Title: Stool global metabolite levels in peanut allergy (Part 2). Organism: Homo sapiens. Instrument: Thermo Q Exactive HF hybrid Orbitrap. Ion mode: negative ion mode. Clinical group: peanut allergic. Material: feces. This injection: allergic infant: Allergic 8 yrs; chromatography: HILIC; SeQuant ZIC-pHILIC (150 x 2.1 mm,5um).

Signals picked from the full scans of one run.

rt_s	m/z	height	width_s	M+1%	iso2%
766	210.007	4.8e4	14	-	-
767	131.034	4.4e4	9	-	-
767	171.029	3.3e4	14	-	-
768	111.019	5.7e4	9	-	-
768	263.115	5.0e4	20	-	-
769	178.072	5.0e4	17	-	-
769	91.039	4.8e4	10	-	-
769	122.967	4.3e4	33	-	-
771	90.027	8.0e4	36	-	-
771	134.960	6.5e4	17	-	-
771	259.013	5.2e4	19	-	-
771	89.039	4.6e4	16	-	-
772	306.999	7.2e4	13	-	-
772	340.125	4.1e4	27	15	-
775	247.031	1.3e5	14	-	-
775	229.035	7.0e4	21	8	-
775	146.045	4.4e4	21	-	-
775	96.976	4.0e4	10	-	-
776	239.016	4.4e4	15	-	-
776	98.966	4.3e4	46	-	-
776	105.935	3.6e4	25	-	-
777	110.984	5.1e4	8	-	-
778	131.034	3.4e4	18	-	-
781	121.029	1.2e5	17	-	-
783	349.161	2.0e5	20	15	-
783	96.976	3.8e4	12	-	-
784	187.024	6.7e4	13	-	-
786	133.040	1.4e5	8	-	-
787	307.151	6.7e4	14	-	-
787	89.038	6.0e4	27	-	-
788	92.021	5.9e4	54	-	-
788	94.996	3.9e4	27	-	-
788	71.013	3.9e4	12	-	-
788	110.984	3.8e4	14	-	-
788	93.018	3.3e4	46	-	-
789	327.156	1.2e5	13	17	-
789	156.942	6.2e4	22	-	-
789	111.019	5.9e4	50	-	-
789	91.039	4.9e4	49	-	-
789	98.024	4.5e4	35	-	-
789	96.976	3.7e4	19	-	-
791	503.162	1.2e5	25	-	-
791	134.960	5.5e4	45	-	-
791	128.035	4.1e4	28	-	-
791	93.000	4.0e4	38	-	-
791	639.109	3.9e4	15	35	-
792	154.996	4.4e4	14	-	-
793	89.008	6.2e4	28	-	-
793	165.055	5.5e4	91	-	-
793	131.034	4.3e4	24	-	-
793	327.083	4.1e4	11	-	-
793	194.038	3.9e4	44	-	-
794	80.011	8.1e4	24	-	-
794	122.967	6.1e4	40	-	-
794	129.055	5.4e4	81	-	-
794	461.189	4.5e4	60	-	-
794	123.901	4.2e4	40	-	-
794	132.650	3.6e4	5	-	-
794	133.378	3.5e4	11	-	-
796	98.966	4.1e4	19	-	-
798	130.087	2.1e5	669	-	-
798	161.045	5.1e4	46	-	-
799	469.204	1.6e5	41	20	5
799	166.054	8.8e4	101	-	-
799	105.935	4.6e4	22	-	-
801	156.943	5.2e4	13	-	-
801	117.019	3.9e4	14	-	-
802	87.008	7.8e4	140	-	-
802	165.019	5.9e4	11	-	-
803	121.029	1.6e5	21	-	-
804	203.067	9.2e4	14	6	-
804	90.027	7.3e4	32	-	-
804	129.055	5.3e4	9	-	-
808	75.008	3.6e4	42	-	-
809	179.056	1.5e5	13	-	-
809	247.046	6.9e4	17	-	-
809	217.119	6.3e4	17	13	-
809	134.017	4.5e4	5	-	-
809	247.130	3.7e4	17	-	-
809	245.125	3.7e4	14	-	-
809	221.060	3.5e4	18	-	-
811	217.035	6.6e4	15	5	-
812	191.019	4.5e4	14	-	-
812	80.964	3.8e4	18	-	-
813	300.072	5.7e4	14	-	-
813	156.942	5.6e4	6	-	-
813	76.969	4.4e4	133	-	-
815	105.935	3.5e4	18	-	-
816	122.024	7.2e4	13	-	-
816	174.968	6.2e4	14	-	-
816	117.018	3.3e4	17	-	-
817	96.976	3.4e4	5	-	-
818	123.901	3.6e4	24	-	-
820	295.067	5.1e4	15	-	-
820	174.985	4.5e4	82	-	-
820	181.014	3.3e4	15	-	-
821	89.008	5.4e4	36	-	-
822	182.996	2.1e5	13	-	-
822	101.060	1.6e5	308	-	-
822	98.966	4.2e4	32	-	-
